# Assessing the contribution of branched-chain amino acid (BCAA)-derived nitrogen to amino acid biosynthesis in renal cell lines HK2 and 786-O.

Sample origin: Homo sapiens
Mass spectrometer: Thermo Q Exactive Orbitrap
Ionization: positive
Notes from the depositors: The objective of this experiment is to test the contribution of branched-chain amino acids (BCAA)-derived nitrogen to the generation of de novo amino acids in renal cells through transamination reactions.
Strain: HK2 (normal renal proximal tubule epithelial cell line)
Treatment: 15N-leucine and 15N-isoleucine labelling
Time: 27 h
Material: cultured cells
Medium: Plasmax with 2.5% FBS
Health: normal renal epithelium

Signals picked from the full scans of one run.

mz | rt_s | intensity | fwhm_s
400.243 | 217 | 2.0e5 | 27
237.086 | 217 | 1.9e5 | 13
263.109 | 217 | 1.3e5 | 10
227.102 | 217 | 1.3e5 | 23
302.304 | 217 | 1.2e5 | 17
315.157 | 217 | 1.1e5 | 21
175.107 | 217 | 1.1e5 | 9
159.076 | 217 | 1.1e5 | 22
199.180 | 217 | 1.1e5 | 40
213.093 | 217 | 1.0e5 | 22
174.050 | 217 | 9.5e4 | 12
207.112 | 218 | 7.1e5 | 14
332.004 | 218 | 2.8e5 | 162
250.042 | 218 | 2.7e5 | 15
167.083 | 218 | 2.5e5 | 13
137.081 | 218 | 2.2e5 | 5
107.049 | 218 | 2.1e5 | 12
164.136 | 218 | 1.7e5 | 42
228.268 | 218 | 1.6e5 | 36
212.084 | 218 | 1.5e5 | 30
354.192 | 218 | 1.5e5 | 10
404.216 | 218 | 1.3e5 | 12
316.013 | 218 | 1.2e5 | 15
584.471 | 218 | 1.1e5 | 21
211.131 | 218 | 1.0e5 | 18
235.168 | 218 | 1.0e5 | 14
213.159 | 218 | 9.5e4 | 31
210.049 | 220 | 3.8e5 | 13
190.086 | 220 | 3.0e5 | 13
281.139 | 220 | 2.6e5 | 8
275.103 | 220 | 1.5e5 | 17
212.104 | 220 | 1.2e5 | 17
118.065 | 221 | 4.5e5 | 15
228.097 | 221 | 3.8e5 | 23
131.049 | 221 | 3.0e5 | 9
246.133 | 221 | 2.2e5 | 21
492.085 | 221 | 1.5e5 | 12
120.076 | 221 | 1.5e5 | 7
494.082 | 221 | 1.4e5 | 12
445.163 | 221 | 1.4e5 | 13
303.121 | 221 | 1.3e5 | 9
421.136 | 221 | 1.1e5 | 8
258.080 | 221 | 1.0e5 | 9
120.084 | 221 | 9.9e4 | 7
129.127 | 221 | 9.8e4 | 26
98.984 | 222 | 5.6e5 | 5
253.263 | 222 | 1.7e5 | 26
195.087 | 224 | 2.9e5 | 24
105.074 | 224 | 2.4e5 | 28
137.081 | 224 | 2.2e5 | 7
227.138 | 224 | 1.9e5 | 28
166.109 | 224 | 1.6e5 | 9
212.086 | 224 | 1.1e5 | 23
236.072 | 225 | 1.6e5 | 28
275.257 | 225 | 1.3e5 | 36
133.099 | 226 | 7.9e5 | 8
88.075 | 226 | 5.6e5 | 6
159.062 | 226 | 5.4e5 | 17
139.097 | 226 | 4.5e5 | 14
139.050 | 226 | 1.0e5 | 14
128.070 | 227 | 1.6e5 | 29
205.119 | 227 | 1.1e5 | 35
98.984 | 229 | 6.1e5 | 6
112.112 | 229 | 5.6e5 | 13
198.087 | 229 | 2.6e5 | 19
280.164 | 229 | 2.1e5 | 37
171.076 | 229 | 2.0e5 | 22
146.081 | 229 | 2.0e5 | 19
164.091 | 229 | 1.3e5 | 27
212.105 | 229 | 1.3e5 | 16
159.027 | 229 | 1.1e5 | 19
131.053 | 229 | 1.0e5 | 13
332.998 | 230 | 2.9e5 | 157
201.123 | 231 | 1.4e5 | 25
100.112 | 233 | 1.0e6 | 21
217.117 | 233 | 1.9e5 | 29
262.164 | 233 | 1.6e5 | 23
137.045 | 233 | 1.3e5 | 13
187.107 | 234 | 3.4e5 | 28
148.096 | 234 | 1.5e5 | 22
302.146 | 234 | 1.1e5 | 35
187.998 | 234 | 1.0e5 | 29
205.120 | 235 | 1.8e5 | 8
306.180 | 235 | 1.6e5 | 47
430.070 | 239 | 1.0e5 | 30
432.067 | 239 | 9.6e4 | 40
133.105 | 240 | 4.7e5 | 8
309.202 | 240 | 2.9e5 | 27
79.021 | 240 | 9.7e4 | 32
127.111 | 240 | 9.7e4 | 15
112.050 | 241 | 6.0e5 | 20
102.066 | 241 | 3.4e5 | 11
121.072 | 241 | 2.2e5 | 10
250.079 | 241 | 2.0e5 | 11
348.989 | 241 | 1.7e5 | 8
336.309 | 241 | 1.6e5 | 40
350.986 | 241 | 1.4e5 | 13
316.187 | 241 | 1.2e5 | 22
86.096 | 243 | 1.0e6 | 6
100.112 | 243 | 9.6e5 | 5
204.100 | 243 | 1.3e5 | 9
235.153 | 243 | 1.1e5 | 20
462.145 | 243 | 9.5e4 | 8
405.198 | 245 | 3.0e5 | 43
174.992 | 245 | 2.0e5 | 76
338.265 | 245 | 1.3e5 | 35
88.075 | 247 | 1.1e6 | 18
98.984 | 247 | 6.4e5 | 14
204.088 | 247 | 5.6e5 | 22
117.102 | 247 | 1.6e5 | 13
133.093 | 247 | 1.5e5 | 8
262.123 | 247 | 1.3e5 | 8
173.128 | 248 | 5.1e5 | 13
445.163 | 248 | 1.9e5 | 14
458.101 | 248 | 1.9e5 | 11
419.313 | 248 | 1.8e5 | 19
176.065 | 248 | 1.7e5 | 15
217.055 | 248 | 1.4e5 | 20
132.117 | 248 | 1.1e5 | 8
342.201 | 248 | 9.8e4 | 6
216.066 | 249 | 5.7e5 | 24
335.156 | 249 | 3.3e5 | 40
85.027 | 249 | 3.2e5 | 9
129.102 | 249 | 3.1e5 | 13
370.232 | 249 | 2.5e5 | 10
459.098 | 249 | 2.0e5 | 14
132.096 | 249 | 1.7e5 | 9
418.314 | 249 | 1.2e5 | 9
406.202 | 249 | 1.1e5 | 4
161.092 | 249 | 1.0e5 | 11
136.075 | 250 | 9.7e5 | 125
371.229 | 250 | 2.2e5 | 10
196.080 | 250 | 1.9e5 | 19
461.096 | 250 | 1.9e5 | 11
84.044 | 252 | 1.3e6 | 18
174.125 | 252 | 4.7e5 | 15
204.107 | 252 | 4.5e5 | 23
204.040 | 252 | 3.8e5 | 18
195.088 | 252 | 3.2e5 | 13
216.058 | 252 | 2.0e5 | 16
192.023 | 252 | 1.6e5 | 18
275.102 | 252 | 1.5e5 | 14
204.202 | 253 | 6.6e5 | 17
85.027 | 253 | 5.2e5 | 13
148.060 | 253 | 4.2e5 | 14
204.144 | 253 | 3.8e5 | 19
204.098 | 253 | 3.0e5 | 13
460.098 | 253 | 2.1e5 | 13
184.058 | 253 | 1.9e5 | 10
144.065 | 253 | 1.4e5 | 13
177.062 | 253 | 1.4e5 | 17
220.177 | 253 | 1.1e5 | 28
250.050 | 254 | 4.7e5 | 23
189.086 | 254 | 3.7e5 | 11
235.079 | 254 | 3.2e5 | 16
108.080 | 254 | 1.5e5 | 9
211.068 | 254 | 1.5e5 | 15
117.067 | 254 | 1.4e5 | 13
145.049 | 255 | 8.8e5 | 17
118.074 | 255 | 4.5e5 | 6
131.047 | 255 | 3.4e5 | 15
209.091 | 255 | 2.1e5 | 13
217.068 | 255 | 1.9e5 | 8
315.157 | 255 | 1.9e5 | 14
237.169 | 255 | 1.7e5 | 28
151.032 | 255 | 1.7e5 | 9
116.070 | 257 | 5.9e5 | 15
204.093 | 258 | 1.2e6 | 20
204.148 | 258 | 6.0e5 | 9
85.027 | 258 | 5.7e5 | 12
144.101 | 258 | 5.6e5 | 36
106.049 | 258 | 1.8e5 | 8
117.091 | 258 | 1.7e5 | 10
204.135 | 259 | 1.1e6 | 14
118.051 | 259 | 9.1e5 | 8
204.044 | 259 | 6.0e5 | 14
85.028 | 259 | 4.7e5 | 8
205.120 | 260 | 9.6e5 | 19
118.070 | 260 | 6.5e5 | 6
98.984 | 260 | 6.1e5 | 5
103.955 | 260 | 3.4e5 | 8
222.169 | 260 | 3.0e5 | 14
207.130 | 260 | 2.9e5 | 14
350.325 | 260 | 2.2e5 | 13
556.438 | 260 | 2.0e5 | 10
80.049 | 260 | 1.1e5 | 23
321.201 | 262 | 4.8e5 | 13
204.158 | 262 | 3.6e5 | 12
180.159 | 262 | 3.2e5 | 107
112.120 | 262 | 1.7e5 | 9
118.097 | 263 | 1.3e6 | 14
204.149 | 263 | 5.2e5 | 6
176.139 | 264 | 6.1e5 | 17
139.017 | 264 | 5.8e5 | 6
439.380 | 264 | 9.9e4 | 8
133.102 | 266 | 1.5e5 | 10
288.191 | 267 | 2.9e5 | 17
89.059 | 267 | 2.1e5 | 19
257.146 | 268 | 1.3e6 | 14
220.181 | 268 | 2.8e5 | 27
540.445 | 268 | 2.0e5 | 9
140.068 | 269 | 7.8e5 | 17
166.097 | 269 | 3.0e5 | 101
310.234 | 271 | 3.6e5 | 83
136.061 | 271 | 2.8e5 | 5
458.101 | 271 | 2.0e5 | 8
97.991 | 272 | 2.1e5 | 91
512.414 | 272 | 2.0e5 | 51
166.107 | 272 | 1.4e5 | 9
121.093 | 272 | 1.1e5 | 19
115.075 | 272 | 1.1e5 | 24
118.096 | 273 | 7.8e5 | 23
118.070 | 273 | 6.2e5 | 10
119.092 | 273 | 5.2e5 | 17
119.093 | 273 | 3.3e5 | 9
291.069 | 273 | 2.5e5 | 17
408.367 | 275 | 2.3e5 | 46
371.229 | 275 | 2.0e5 | 6
152.128 | 275 | 1.9e5 | 101
118.063 | 275 | 1.5e5 | 26
135.101 | 276 | 1.0e6 | 73
237.910 | 276 | 2.8e5 | 72
204.115 | 276 | 2.0e5 | 13
132.086 | 276 | 1.5e5 | 8
138.066 | 276 | 1.5e5 | 73
257.073 | 276 | 1.4e5 | 8
418.315 | 276 | 1.4e5 | 6
176.065 | 276 | 1.4e5 | 8
133.084 | 276 | 1.1e5 | 11
139.050 | 277 | 1.1e6 | 11
461.096 | 277 | 2.0e5 | 10
84.063 | 277 | 1.5e5 | 50
338.265 | 277 | 1.4e5 | 6
215.023 | 277 | 1.1e5 | 6
328.331 | 278 | 1.3e5 | 10
261.159 | 278 | 1.1e5 | 72
133.105 | 280 | 1.3e6 | 8
332.998 | 281 | 3.7e5 | 92
164.091 | 281 | 1.6e5 | 26
316.187 | 281 | 1.4e5 | 28
141.090 | 281 | 1.0e5 | 10
137.045 | 281 | 1.0e5 | 13
600.466 | 281 | 1.0e5 | 17
150.037 | 281 | 9.6e4 | 29
123.055 | 282 | 9.8e5 | 42
157.060 | 282 | 5.6e5 | 30
175.071 | 282 | 1.5e5 | 15
350.986 | 282 | 9.9e4 | 13
213.123 | 284 | 5.1e5 | 61
223.096 | 284 | 1.3e5 | 90
168.122 | 284 | 9.9e4 | 19
234.014 | 285 | 1.2e5 | 14
144.927 | 285 | 1.0e5 | 24
199.180 | 285 | 9.7e4 | 22
336.310 | 286 | 1.4e5 | 84
111.055 | 286 | 9.9e4 | 41
154.122 | 286 | 9.9e4 | 15
141.113 | 287 | 1.3e6 | 74
156.174 | 287 | 9.3e5 | 19
104.053 | 287 | 6.6e5 | 19
156.138 | 287 | 3.7e5 | 98
194.048 | 287 | 2.7e5 | 37
146.027 | 287 | 2.3e5 | 77
151.032 | 287 | 1.4e5 | 92
148.042 | 287 | 1.2e5 | 8
254.993 | 287 | 9.9e4 | 63
151.055 | 287 | 9.6e4 | 17
155.053 | 289 | 4.2e5 | 14
102.055 | 289 | 1.8e5 | 21
168.945 | 289 | 1.6e5 | 42
614.481 | 290 | 1.1e5 | 19
247.226 | 290 | 9.5e4 | 19
172.169 | 291 | 9.8e4 | 17
138.055 | 293 | 7.1e5 | 9
98.984 | 293 | 6.5e5 | 61
262.143 | 293 | 1.9e5 | 87
177.069 | 293 | 1.1e5 | 36
103.086 | 293 | 9.9e4 | 28
128.107 | 294 | 1.7e5 | 79
223.128 | 294 | 1.6e5 | 17
128.070 | 295 | 1.2e5 | 65
244.078 | 296 | 1.0e6 | 60
204.086 | 296 | 4.4e5 | 25
138.055 | 298 | 8.1e5 | 15
145.985 | 298 | 3.9e5 | 187
158.083 | 298 | 1.3e5 | 8
175.086 | 298 | 1.2e5 | 17
207.102 | 298 | 1.1e5 | 8
222.096 | 299 | 1.5e5 | 28
172.133 | 299 | 1.2e5 | 89
129.138 | 299 | 9.9e4 | 26
141.113 | 302 | 1.1e6 | 5
186.076 | 302 | 1.4e5 | 28
132.080 | 303 | 4.8e5 | 19
144.080 | 303 | 4.5e5 | 19
246.123 | 303 | 2.3e5 | 18
475.131 | 303 | 1.6e5 | 18
218.092 | 303 | 1.2e5 | 18
443.227 | 303 | 1.0e5 | 20
164.066 | 303 | 9.9e4 | 58
205.109 | 303 | 9.9e4 | 20
245.082 | 303 | 9.7e4 | 27
416.183 | 304 | 3.1e5 | 15
315.157 | 304 | 2.8e5 | 20
125.071 | 304 | 2.5e5 | 112
170.059 | 304 | 1.8e5 | 19
212.084 | 304 | 1.6e5 | 51
160.094 | 304 | 1.6e5 | 14
143.072 | 304 | 1.3e5 | 18
261.089 | 304 | 1.3e5 | 36
409.185 | 304 | 1.3e5 | 14
277.198 | 304 | 1.3e5 | 83
322.153 | 304 | 9.8e4 | 32
227.078 | 305 | 8.8e5 | 22
118.065 | 305 | 4.5e5 | 20
445.163 | 305 | 2.4e5 | 20
236.072 | 305 | 2.2e5 | 52
191.081 | 305 | 1.0e5 | 11
249.060 | 307 | 7.6e5 | 20
206.094 | 307 | 2.4e5 | 19
355.024 | 307 | 2.0e5 | 24
275.103 | 307 | 1.6e5 | 27
182.048 | 307 | 1.3e5 | 24
191.127 | 307 | 1.0e5 | 87
141.113 | 308 | 1.0e6 | 6
146.060 | 308 | 8.7e5 | 20
130.065 | 308 | 3.5e5 | 31
243.052 | 308 | 2.3e5 | 20
256.165 | 308 | 2.1e5 | 85
205.105 | 308 | 1.8e5 | 15
127.050 | 308 | 1.8e5 | 51
239.148 | 308 | 1.5e5 | 92
246.094 | 308 | 1.4e5 | 20
199.104 | 308 | 1.3e5 | 14
460.147 | 308 | 1.1e5 | 20
145.097 | 308 | 9.9e4 | 29
289.052 | 309 | 3.1e5 | 23
170.117 | 309 | 1.9e5 | 54
105.953 | 309 | 1.4e5 | 68
227.102 | 309 | 1.0e5 | 74
183.101 | 309 | 1.0e5 | 74
155.046 | 310 | 1.5e5 | 102
185.128 | 310 | 1.0e5 | 69
611.182 | 312 | 1.3e5 | 34
275.257 | 313 | 1.1e5 | 88
173.080 | 313 | 1.0e5 | 51
101.115 | 314 | 1.2e5 | 91
111.116 | 317 | 1.2e6 | 93
112.050 | 318 | 2.3e5 | 23
217.068 | 318 | 2.1e5 | 23
228.268 | 318 | 1.2e5 | 46
129.077 | 318 | 9.7e4 | 68
350.986 | 318 | 9.5e4 | 17
129.102 | 319 | 4.0e5 | 28
142.153 | 319 | 1.1e5 | 6
200.200 | 319 | 9.6e4 | 27
266.074 | 322 | 1.6e5 | 22
127.086 | 322 | 1.6e5 | 89
139.050 | 323 | 1.3e5 | 27
250.987 | 323 | 1.2e5 | 60
234.917 | 324 | 2.7e5 | 29
137.079 | 324 | 1.1e5 | 73
309.202 | 326 | 2.4e5 | 59
274.909 | 327 | 1.2e5 | 23
128.143 | 328 | 5.2e5 | 5
280.164 | 328 | 2.3e5 | 82
147.983 | 328 | 2.0e5 | 78
180.044 | 328 | 1.8e5 | 85
122.081 | 328 | 1.2e5 | 69
80.131 | 331 | 8.8e5 | 5
225.134 | 331 | 1.0e5 | 52
88.050 | 331 | 9.5e4 | 36
141.113 | 332 | 1.3e6 | 42
135.101 | 332 | 8.9e5 | 13
88.075 | 332 | 6.5e5 | 23
98.984 | 332 | 6.5e5 | 10
173.092 | 333 | 4.1e5 | 55
148.096 | 333 | 4.0e5 | 32
302.146 | 335 | 1.4e5 | 78
338.265 | 335 | 1.2e5 | 29
333.188 | 335 | 1.0e5 | 74
202.042 | 336 | 1.2e5 | 13
112.120 | 337 | 1.1e5 | 28
151.111 | 337 | 1.0e5 | 46
155.106 | 337 | 9.7e4 | 70
98.984 | 339 | 6.3e5 | 18
88.075 | 339 | 5.8e5 | 6
404.299 | 339 | 1.2e5 | 16
250.118 | 339 | 9.6e4 | 46
210.092 | 340 | 1.4e5 | 11
142.086 | 340 | 1.1e5 | 73
139.017 | 341 | 5.2e5 | 96
126.130 | 341 | 3.1e5 | 20
212.083 | 341 | 2.4e5 | 19
446.082 | 341 | 2.0e5 | 24
199.180 | 341 | 1.1e5 | 66
118.081 | 342 | 1.8e5 | 15
600.465 | 342 | 1.1e5 | 29
118.098 | 342 | 9.5e4 | 22
159.112 | 344 | 4.9e5 | 20
